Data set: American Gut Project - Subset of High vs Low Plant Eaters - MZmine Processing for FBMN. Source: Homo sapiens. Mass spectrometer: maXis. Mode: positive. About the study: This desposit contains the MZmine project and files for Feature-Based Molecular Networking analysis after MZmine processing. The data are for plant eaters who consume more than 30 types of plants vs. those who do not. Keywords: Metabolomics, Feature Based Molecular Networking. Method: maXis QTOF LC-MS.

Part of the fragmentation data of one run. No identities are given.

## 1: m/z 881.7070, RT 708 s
  881.7045  100
  879.6730  3
  879.5832  3
  878.7548  3
  877.7477  4
  629.1813  2
  432.1365  2
  368.1422  2
  343.7883  1
  312.2968  7
  311.2951  18
  283.9883  2
  274.1741  2
  255.1705  2
  236.1714  2
  200.9961  2
  187.1476  2
  159.1168  2
  134.1139  2
  132.0886  2
  107.0860  2
  95.0796  2

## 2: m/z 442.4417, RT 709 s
  442.4381  100
  440.2705  2
  434.0505  3
  422.3668  5
  407.2801  4
  363.9530  5
  348.1483  4
  338.3089  4
  247.2208  3
  239.2345  4
  238.2546  3
  218.2020  3
  203.1082  4
  191.1741  3
  189.1660  5
  188.0372  2
  151.1489  3
  123.1063  4
  111.1133  3
  111.0786  3
  87.0413  5
  83.0835  7

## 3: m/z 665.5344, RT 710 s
  665.5303  100
  663.4218  9
  662.6180  3
  662.5739  4
  648.6240  4
  647.6089  3
  523.5437  3
  523.4553  4
  522.5206  3
  494.5075  5
  339.2872  3
  309.2838  4
  270.1993  3
  266.2816  4
  227.1946  4
  189.0896  3
  176.1364  3
  175.1305  8
  117.0916  9
  114.0889  3
  99.0787  4
  95.0854  3

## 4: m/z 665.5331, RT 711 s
  665.5325  100
  663.5817  7
  663.5234  4
  663.4445  5
  662.5789  7
  662.5187  7
  646.6237  3
  645.4435  3
  542.8383  4
  523.5255  3
  431.9917  4
  374.2647  4
  283.2606  4
  264.2810  4
  231.1920  3
  225.2221  3
  205.2088  4
  175.1338  8
  157.1192  3
  117.0913  12
  115.1121  4
  81.0740  3

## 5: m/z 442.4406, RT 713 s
  442.4427  100
  440.2292  5
  423.3805  4
  385.3825  4
  329.0970  4
  326.2511  3
  291.2091  4
  276.2901  6
  221.1073  7
  207.2131  4
  204.1822  4
  203.1743  3
  155.0094  5
  149.1307  6
  147.0609  5
  125.1329  5
  111.1136  3
  109.0997  4
  97.0987  4
  95.0841  4
  93.0676  5
  87.0420  4

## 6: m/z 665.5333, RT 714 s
  665.5324  100
  663.4564  9
  662.6129  3
  662.4830  2
  647.6650  3
  631.6219  3
  607.3984  3
  523.4672  3
  522.5224  13
  491.7061  2
  383.3216  4
  328.9828  2
  309.2739  6
  283.2599  2
  255.2290  5
  175.1343  7
  174.1420  2
  117.0909  19
  115.1070  2
  109.0989  4
  95.0808  3
  83.0868  4

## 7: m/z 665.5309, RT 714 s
  665.5339  100
  663.5314  4
  663.4349  8
  662.5610  5
  662.5181  5
  604.5026  3
  533.4155  3
  523.5244  5
  522.5313  7
  311.3009  7
  302.9088  4
  299.2591  5
  283.2592  6
  279.9668  3
  255.2263  8
  177.1513  3
  175.1276  3
  131.0744  3
  122.0948  4
  117.0899  8
  89.0578  3
  77.0608  4

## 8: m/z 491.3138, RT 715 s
  489.5068  13
  489.4255  15
  489.3648  8
  488.4276  29
  472.3995  24
  471.4048  66
  373.8596  10
  369.3884  9
  361.3797  8
  313.2744  8
  311.3034  8
  288.9577  8
  255.2411  10
  229.0438  12
  177.0317  100
  173.1333  9
  152.0606  7
  135.0595  9
  133.0991  9
  119.0874  9
  98.9833  24
  85.1013  7

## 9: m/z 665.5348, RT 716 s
  665.5336  100
  663.5984  4
  663.5281  3
  663.4607  8
  663.4236  11
  662.5840  7
  662.5017  5
  662.4148  4
  618.3297  3
  523.5229  4
  523.4730  5
  522.5283  14
  439.2131  3
  311.2914  5
  309.2772  4
  299.2557  9
  283.2637  4
  261.2673  3
  255.2306  6
  175.1310  8
  131.0729  4
  117.0892  10

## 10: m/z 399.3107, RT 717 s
  399.3096  100
  397.3885  18
  397.3354  6
  397.2499  11
  397.1819  16
  397.0958  6
  393.1910  7
  382.3612  7
  381.3398  7
  346.2708  6
  324.3642  10
  316.3038  9
  299.1608  7
  253.1435  12
  199.1445  7
  191.1824  17
  177.1580  6
  166.1200  7
  157.9955  6
  121.1030  10
  109.1015  8
  87.0277  8

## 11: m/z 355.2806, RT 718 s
  355.2850  100
  353.3567  4
  353.3098  6
  353.2856  9
  353.1991  8
  338.3776  48
  338.3364  6
  338.2787  8
  337.3136  8
  335.2389  10
  331.8334  7
  322.8219  4
  263.9821  7
  254.2408  8
  190.0532  8
  177.1209  5
  166.1149  9
  147.1196  9
  113.9673  8
  109.1006  9

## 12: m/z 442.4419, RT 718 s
  442.4426  100
  440.1979  4
  425.1317  5
  394.4290  4
  387.3676  3
  374.7182  4
  351.7516  4
  322.0662  3
  320.1873  4
  314.9506  3
  272.2416  5
  237.2241  3
  179.1730  5
  167.0703  5
  164.0539  5
  155.0117  5
  145.0995  5
  123.1210  5
  115.0738  5
  109.0976  13
  97.0256  4
  96.0874  4
